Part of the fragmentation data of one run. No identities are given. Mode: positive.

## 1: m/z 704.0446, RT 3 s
644.0132 <999> | 645.0150 <272> | 646.0149 <74> | 602.0222 <63> | 390.8811 <54> | 603.0259 <54> | 622.0311 <52> | 581.9417 <51>

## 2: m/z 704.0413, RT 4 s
644.0128 <999> | 645.0115 <110> | 602.0223 <72> | 457.9706 <51>

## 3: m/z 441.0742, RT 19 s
261.0944 <999> | 203.0528 <774> | 162.0511 <144> | 80.9488 <137> | 135.0058 <117> | 82.9433 <102> | 147.0064 <101> | 262.0995 <92> | 150.9764 <90> | 234.9831 <80> | 204.0608 <74> | 149.0184 <69> | 261.0100 <68> | 200.9760 <64>

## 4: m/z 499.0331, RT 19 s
203.0518 <999> | 162.0519 <192> | 135.0030 <117> | 234.9824 <116> | 261.0963 <80> | 204.0565 <75> | 138.9063 <65> | 164.9208 <61> | 169.9866 <46> | 194.0235 <46> | 238.9457 <44> | 147.0058 <41> | 280.9659 <41> | 213.0008 <39>

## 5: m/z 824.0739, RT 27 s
203.0530 <999> | 644.0108 <556> | 645.0161 <112> | 643.9517 <103> | 204.0640 <94> | 203.0134 <44> | 210.0513 <43> | 226.0273 <37> | 646.0175 <36> | 280.0938 <36> | 211.0553 <30> | 205.0583 <30> | 282.8251 <29> | 188.0707 <27>

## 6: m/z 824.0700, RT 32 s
203.0518 <999> | 644.0117 <568> | 645.0131 <139> | 210.0495 <74> | 200.0736 <48>

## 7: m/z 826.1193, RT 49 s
622.0291 <999> | 188.0707 <407> | 623.0376 <137> | 205.0966 <92> | 189.0748 <60> | 146.0611 <46> | 203.0511 <28> | 644.0058 <20> | 206.1041 <17> | 624.0341 <16> | 540.0098 <15>

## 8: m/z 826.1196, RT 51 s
622.0283 <999> | 188.0708 <432> | 623.0339 <132> | 205.0974 <95> | 189.0755 <55> | 146.0597 <32> | 540.0033 <23> | 624.0354 <17> | 644.0139 <14> | 558.0151 <11>

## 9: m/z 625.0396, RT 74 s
622.0290 <999> | 623.0324 <362> | 540.0069 <174> | 477.9879 <62> | 558.0169 <55> | 541.0099 <46> | 475.9948 <36> | 393.9710 <36> | 455.9896 <34> | 415.9733 <31> | 413.9778 <28> | 331.9573 <20> | 351.9586 <19> | 559.0212 <18>

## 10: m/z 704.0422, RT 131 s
644.0116 <999> | 645.0146 <139> | 602.0240 <108> | 316.8737 <42>

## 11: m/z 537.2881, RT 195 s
537.2895 <999> | 479.2465 <670> | 480.2480 <159> | 129.1015 <64> | 111.0769 <59> | 182.1141 <53> | 217.0783 <49> | 185.1169 <46> | 213.0909 <46> | 120.0818 <45> | 110.0732 <45> | 264.0760 <44>

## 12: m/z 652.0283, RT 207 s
133.0853 <999> | 177.1108 <496> | 635.3841 <283> | 221.1387 <214> | 89.0598 <187> | 309.1912 <91> | 175.0968 <84> | 244.1696 <84> | 636.3873 <81> | 131.0707 <78> | 134.0888 <70> | 219.1265 <64> | 265.1667 <63> | 178.1128 <63>

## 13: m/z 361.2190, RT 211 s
361.2179 <999> | 251.0798 <317> | 207.0545 <296> | 277.0883 <177> | 233.0693 <145> | 359.1921 <115> | 163.0291 <93> | 181.0374 <84> | 321.1205 <73> | 177.1156 <51> | 240.0909 <44> | 197.0313 <44> | 105.0621 <42> | 337.1734 <40>

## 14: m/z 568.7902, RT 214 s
263.1400 <999> | 110.0724 <951> | 227.1132 <746> | 213.0862 <650> | 542.3043 <625> | 155.0804 <523> | 244.1406 <481> | 372.1995 <454> | 514.3127 <388> | 209.1038 <357> | 421.1861 <325> | 543.3100 <315> | 492.2212 <312> | 264.1460 <256>

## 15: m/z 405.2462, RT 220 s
405.2439 <999> | 403.2109 <132> | 277.0924 <108> | 233.0733 <91> | 207.0533 <88> | 251.0831 <88> | 133.0852 <60> | 189.0412 <57> | 163.0256 <52> | 174.0741 <49> | 403.7255 <40> | 218.0984 <39> | 365.1454 <38> | 322.1248 <36>

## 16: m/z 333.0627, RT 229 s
241.0972 <999> | 226.0729 <322> | 283.1072 <205> | 240.0893 <197> | 255.1118 <186> | 213.1033 <180> | 242.1006 <145> | 227.1172 <137> | 229.0985 <119> | 225.0665 <94> | 212.0943 <83> | 198.0790 <80> | 227.0819 <70> | 257.1277 <64>

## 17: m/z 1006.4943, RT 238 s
263.1378 <999> | 367.2362 <590> | 1006.4999 <490> | 395.2266 <369> | 110.0719 <224> | 808.8867 <196> | 563.2749 <188> | 264.1406 <175> | 310.1448 <164> | 418.2122 <155> | 409.2092 <153> | 549.3029 <145> | 809.3963 <140> | 464.2061 <119>

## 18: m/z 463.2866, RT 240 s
463.2872 <999> | 203.0696 <221> | 288.1616 <131> | 290.1783 <113> | 461.2692 <52> | 137.0598 <49> | 267.1101 <33> | 175.0765 <27> | 205.0909 <27> | 285.1807 <27> | 331.2144 <27> | 280.9877 <26> | 84.9616 <26>

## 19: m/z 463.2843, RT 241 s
463.2865 <999> | 203.0687 <511> | 288.1595 <271> | 137.0563 <185> | 461.2746 <72> | 204.0747 <64> | 289.1634 <58> | 297.1065 <57> | 272.0495 <42> | 149.0160 <40> | 86.1005 <34> | 329.1782 <34> | 83.0676 <33> | 397.2652 <32>

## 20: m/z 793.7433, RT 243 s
213.0888 <999> | 284.1236 <523> | 339.2006 <400> | 183.1494 <376> | 211.1431 <329> | 214.0921 <275> | 263.1390 <243> | 514.1796 <240> | 169.1340 <231> | 443.1450 <207> | 328.1154 <193> | 285.1261 <185> | 203.0642 <184> | 185.0936 <182>

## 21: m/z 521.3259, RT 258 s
521.3286 <999> | 221.0461 <44> | 285.1426 <31> | 207.0564 <30> | 245.0757 <28> | 354.9796 <28>

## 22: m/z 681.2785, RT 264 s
299.1380 <999> | 429.1643 <579> | 430.1695 <273> | 300.1442 <184> | 369.1483 <120> | 285.1204 <94> | 622.0239 <87> | 411.1585 <76> | 370.1445 <70> | 240.0933 <61> | 368.1211 <60> | 315.0963 <57> | 303.0971 <54> | 283.1446 <49>

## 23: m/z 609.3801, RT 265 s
180.1032 <999> | 609.3823 <840> | 303.1712 <432> | 301.1512 <195> | 304.1688 <131> | 182.0820 <103> | 181.1054 <91> | 358.1877 <90> | 287.1461 <52> | 317.1472 <50> | 125.0813 <48> | 159.0844 <43> | 347.1564 <42> | 275.0169 <41>

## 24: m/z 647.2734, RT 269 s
313.1170 <999> | 299.1385 <987> | 331.1276 <470> | 329.1466 <426> | 271.1070 <324> | 253.0986 <277> | 283.1105 <270> | 255.1113 <263> | 314.1205 <222> | 301.1222 <199> | 325.1180 <168> | 300.1392 <164> | 330.1516 <149> | 241.1003 <133>

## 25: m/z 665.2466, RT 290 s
315.0975 <999> | 315.1328 <789> | 233.0907 <594> | 511.1959 <587> | 443.1419 <559> | 529.2062 <544> | 188.0716 <437> | 205.0983 <306> | 528.2025 <284> | 425.1331 <245> | 467.2015 <239> | 316.1044 <232> | 229.0980 <221> | 172.0745 <219>

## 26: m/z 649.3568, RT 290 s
234.1122 <999> | 299.1381 <842> | 472.3029 <753> | 473.3059 <277> | 399.1905 <252> | 522.2590 <193> | 524.2687 <187> | 525.2731 <150> | 235.1158 <141> | 427.1478 <138> | 359.1980 <136> | 397.1760 <119> | 236.1276 <116> | 192.0995 <91>

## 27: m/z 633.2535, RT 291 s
299.1405 <999> | 300.1412 <425> | 633.2537 <295> | 429.1613 <267> | 427.1554 <136> | 428.1497 <107> | 615.2455 <94> | 136.0758 <90> | 299.0939 <89> | 246.9855 <87> | 300.1035 <87> | 255.1145 <86> | 427.1209 <84> | 327.1176 <82>

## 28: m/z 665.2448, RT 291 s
315.0981 <999> | 315.1325 <804> | 233.0911 <470> | 188.0714 <455> | 511.1912 <301> | 443.1439 <295> | 316.1377 <228> | 528.2001 <196> | 205.0964 <189> | 529.2050 <185> | 316.1017 <173> | 269.0916 <139> | 232.0836 <139> | 291.0966 <130>

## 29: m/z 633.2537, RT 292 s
299.1377 <999> | 300.1433 <196> | 326.1273 <125> | 427.1503 <118> | 327.1328 <49> | 271.1038 <46> | 190.0907 <40> | 257.1312 <38> | 225.1076 <35> | 317.1064 <35> | 429.1644 <33> | 255.1111 <31> | 301.1432 <31> | 316.8956 <29>

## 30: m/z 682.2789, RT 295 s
299.1379 <999> | 429.1628 <485> | 300.1448 <182> | 285.1238 <129> | 430.1741 <109> | 411.1597 <74> | 622.0181 <65> | 369.1471 <56> | 315.0987 <53> | 271.1075 <47> | 333.1396 <44> | 152.0720 <41> | 207.0841 <41> | 429.1155 <41>

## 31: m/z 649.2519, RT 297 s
299.1404 <999> | 234.1125 <363> | 475.3346 <332> | 300.1435 <206> | 427.1556 <197> | 255.1132 <181> | 315.0955 <180> | 513.2053 <139> | 229.0976 <132> | 218.1214 <130> | 218.0953 <101> | 317.1064 <95> | 476.3411 <90> | 235.1194 <85>

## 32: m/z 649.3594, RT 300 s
234.1131 <999> | 235.1165 <145> | 192.1048 <142> | 236.1296 <123> | 359.1965 <111> | 218.1183 <98> | 301.1161 <94> | 299.1400 <75> | 216.1021 <65> | 190.0857 <44> | 360.2002 <42> | 315.1305 <40> | 343.1658 <32> | 359.1314 <29>

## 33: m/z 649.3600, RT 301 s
234.1123 <999> | 299.1389 <222> | 235.1177 <213> | 359.1954 <165> | 236.1297 <144> | 218.1183 <123> | 192.1061 <96> | 216.1012 <96> | 315.1293 <95> | 255.1185 <85> | 381.1768 <68> | 343.1664 <66> | 591.3665 <59> | 217.1084 <58>

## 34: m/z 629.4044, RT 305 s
299.1420 <999> | 429.1631 <172> | 205.0988 <153> | 301.1169 <134> | 326.1284 <121> | 427.1439 <118> | 327.1270 <104> | 271.1423 <93> | 399.1541 <87> | 287.1450 <68> | 255.1118 <67> | 315.1359 <66> | 241.0996 <63> | 285.1227 <62>

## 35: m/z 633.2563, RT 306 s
299.1391 <999> | 633.2574 <250> | 300.1435 <181> | 255.1104 <142> | 301.1163 <115> | 429.1650 <107> | 427.1476 <105> | 205.0978 <96> | 286.1311 <94> | 271.1435 <81> | 327.1333 <74> | 283.1145 <72> | 284.1148 <71> | 273.1212 <67>

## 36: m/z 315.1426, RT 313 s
299.1380 <999> | 271.1483 <362> | 191.0845 <261> | 163.0871 <222> | 212.1307 <218> | 225.1022 <187> | 257.0921 <153> | 211.1239 <152> | 239.1111 <146> | 226.1097 <135> | 188.0900 <132> | 187.0864 <117> | 211.0899 <117> | 229.0939 <103>

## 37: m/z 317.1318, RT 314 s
299.1404 <999> | 225.1041 <485> | 271.1447 <429> | 226.1102 <419> | 239.1185 <401> | 211.1219 <375> | 240.1235 <274> | 212.1294 <272> | 300.1389 <267> | 299.1073 <263> | 161.0698 <240> | 197.1072 <230> | 191.0797 <207> | 188.0947 <199>

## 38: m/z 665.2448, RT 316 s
315.0976 <999> | 315.1373 <615> | 299.1400 <493> | 233.0916 <488> | 188.0714 <428> | 529.2103 <391> | 511.1985 <358> | 587.2140 <285> | 172.0773 <232> | 528.1982 <220> | 333.1084 <203> | 205.0994 <200> | 316.0989 <193> | 316.1406 <156>

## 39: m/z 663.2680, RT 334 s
299.1391 <999> | 129.1033 <434> | 300.1457 <238> | 120.0832 <228> | 248.1287 <160> | 213.0849 <105> | 184.0722 <100> | 329.1136 <93> | 427.1507 <92> | 240.1350 <86> | 218.1192 <75> | 622.0392 <73> | 234.0974 <69> | 271.1392 <68>

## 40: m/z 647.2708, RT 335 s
299.1394 <999> | 300.1436 <217> | 441.1642 <105> | 190.0858 <98> | 647.2718 <83> | 327.1334 <77> | 443.1784 <73> | 301.1191 <62> | 255.1106 <55> | 413.1690 <41> | 162.0916 <36> | 205.0965 <33> | 285.1223 <30> | 271.1067 <29>

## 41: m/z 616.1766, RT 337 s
616.1771 <999> | 557.1628 <523> | 558.1693 <220> | 614.1848 <68> | 555.1706 <67> | 559.1677 <44> | 558.0298 <38> | 329.0655 <33>

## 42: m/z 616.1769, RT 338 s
616.1799 <999> | 557.1586 <594> | 558.1575 <215> | 556.1740 <78> | 555.1691 <69> | 559.1813 <59> | 498.1438 <45> | 202.0885 <42> | 601.1556 <39> | 455.9918 <35> | 145.1268 <34>

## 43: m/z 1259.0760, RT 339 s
416.2151 <999> | 248.1232 <381> | 417.2193 <277> | 270.1495 <188> | 440.2171 <177> | 398.2058 <159> | 136.0760 <134> | 147.0805 <93> | 288.1556 <87> | 544.2695 <81> | 120.0794 <73> | 311.1703 <71> | 702.3390 <71> | 422.1928 <68>

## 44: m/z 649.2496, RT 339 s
313.1534 <999> | 299.1403 <290> | 647.2670 <227> | 314.1587 <170> | 283.1104 <121> | 300.1487 <116> | 341.1498 <113> | 271.1066 <110> | 187.0703 <109> | 443.1775 <107> | 441.1712 <106> | 207.1138 <102> | 205.0923 <101> | 315.1341 <98>

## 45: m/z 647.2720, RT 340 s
313.1565 <999> | 469.2908 <303> | 299.1402 <298> | 314.1589 <264> | 647.2749 <218> | 441.1649 <186> | 255.1122 <185> | 645.3275 <139> | 301.1548 <138> | 443.1832 <131> | 217.0998 <124> | 205.0964 <113> | 315.1278 <112> | 271.1074 <106>

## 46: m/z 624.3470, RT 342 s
622.0294 <999> | 540.0071 <153> | 477.9886 <60> | 558.0173 <46> | 393.9706 <43> | 475.9941 <42> | 455.9859 <33> | 331.9552 <25> | 413.9781 <22> | 415.9734 <21> | 541.0094 <21> | 255.2104 <18> | 351.9594 <16> | 289.9418 <12>

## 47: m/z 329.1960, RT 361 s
109.0650 <999> | 153.0547 <991> | 181.0500 <948> | 135.0435 <273> | 125.0579 <272> | 137.0625 <158> | 97.0624 <150> | 107.0477 <148> | 182.0497 <130> | 171.0666 <129> | 149.0128 <86> | 199.0574 <65> | 126.0652 <64> | 154.0532 <64>

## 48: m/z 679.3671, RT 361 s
351.1743 <999> | 352.1826 <207> | 677.4375 <193> | 104.1082 <135> | 622.0417 <106> | 207.1115 <101> | 208.1166 <95> | 120.0768 <70> | 195.0572 <70> | 677.3581 <67> | 299.1354 <65> | 184.0692 <60> | 341.1689 <59> | 353.1952 <57>

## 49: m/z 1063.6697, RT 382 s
520.3386 <999> | 544.3393 <946> | 184.0733 <570> | 104.1073 <291> | 545.3423 <253> | 521.3434 <251> | 542.3224 <213> | 1063.6730 <111> | 483.2468 <105> | 502.3316 <64> | 543.3241 <58> | 546.3459 <51> | 522.3453 <46> | 526.3317 <45>

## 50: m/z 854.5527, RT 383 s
542.3208 <999> | 483.2501 <987> | 104.1069 <330> | 484.2518 <201> | 543.3307 <152> | 485.2561 <89> | 184.0734 <83> | 854.5573 <47> | 105.1095 <45> | 146.9781 <44> | 544.3276 <39> | 483.1407 <28> | 337.2692 <25> | 747.5485 <22>

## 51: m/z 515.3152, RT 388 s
313.2752 <999> | 146.9810 <761> | 459.2478 <345> | 104.1088 <166> | 184.0704 <105> | 239.2377 <100> | 185.0802 <67> | 185.1013 <65> | 86.0984 <61> | 127.0328 <57> | 314.2804 <55> | 334.9584 <48> | 240.0980 <47> | 283.0375 <45>

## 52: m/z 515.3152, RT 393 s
459.2472 <999> | 104.1074 <538> | 313.2733 <329> | 146.9812 <179> | 478.3271 <169> | 184.0735 <112> | 216.9790 <94> | 449.1949 <66> | 479.3302 <51> | 478.2615 <49> | 240.1007 <49> | 460.2560 <42> | 415.2215 <41> | 105.1108 <39>

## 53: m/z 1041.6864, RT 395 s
496.3392 <999> | 546.3550 <936> | 184.0733 <485> | 547.3577 <267> | 104.1073 <248> | 497.3423 <242> | 1041.6852 <149> | 478.3281 <63> | 528.3461 <56> | 548.3610 <52> | 498.3473 <47> | 518.3190 <32> | 185.0761 <31> | 544.3439 <18>

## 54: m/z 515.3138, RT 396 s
459.2480 <999> | 104.1074 <378> | 313.2754 <292> | 146.9817 <221> | 478.3404 <95> | 216.9802 <78> | 184.0716 <77> | 334.9619 <43> | 460.2463 <41> | 479.3334 <39> | 105.1113 <37> | 478.2708 <35> | 296.9460 <34> | 198.9661 <32>

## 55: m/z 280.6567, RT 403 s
184.0741 <999> | 216.9768 <482> | 190.9635 <453> | 104.1067 <258> | 198.9663 <218> | 172.9535 <190> | 136.9315 <165> | 154.9420 <143> | 228.9813 <142> | 125.0003 <131> | 149.0121 <107> | 112.9926 <101> | 162.9492 <92> | 192.9562 <90>

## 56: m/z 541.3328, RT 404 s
485.2659 <999> | 104.1077 <597> | 339.2912 <227> | 146.9820 <186> | 184.0753 <144> | 504.3472 <140> | 475.2171 <62> | 216.9806 <59> | 339.2254 <48> | 240.1001 <48> | 486.2680 <46> | 504.2778 <37> | 86.0987 <34> | 441.2396 <34>

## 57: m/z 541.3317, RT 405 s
485.2657 <999> | 104.1083 <612> | 339.2911 <361> | 146.9823 <230> | 184.0758 <224> | 504.3485 <87> | 486.2681 <81> | 475.2166 <74> | 198.9703 <52> | 216.9822 <43> | 340.2937 <39> | 505.3511 <35> | 485.1697 <33> | 86.0953 <33>

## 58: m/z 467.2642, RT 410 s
467.2631 <999> | 465.2480 <105> | 292.3015 <64> | 411.2082 <38> | 184.0741 <34> | 293.2997 <33> | 412.2038 <26> | 311.3200 <22> | 393.1901 <16> | 367.1888 <15> | 190.1673 <13> | 196.0847 <13> | 427.2878 <13> | 179.0214 <13>

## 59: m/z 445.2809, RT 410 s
195.0662 <999> | 167.0714 <550> | 223.0625 <426> | 151.0766 <387> | 149.0614 <361> | 169.0511 <327> | 221.0464 <297> | 193.0496 <235> | 241.0750 <135> | 197.0829 <130> | 141.0552 <122> | 123.0803 <120> | 169.0876 <107> | 196.0687 <100>

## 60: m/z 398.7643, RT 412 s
337.2072 <999> | 338.2124 <182> | 163.0168 <181> | 319.1960 <173> | 184.0739 <163> | 335.1985 <143> | 295.1954 <94> | 216.9809 <88> | 339.2129 <85> | 125.0021 <77> | 321.1863 <77> | 331.2253 <76> | 357.2410 <73> | 396.2881 <73>

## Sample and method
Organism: Homo sapiens
Instrument: maXis
Material: plasma
Project: S aureus infection biomarkers
Keywords: GNPS, Metabolomics, plasma, human
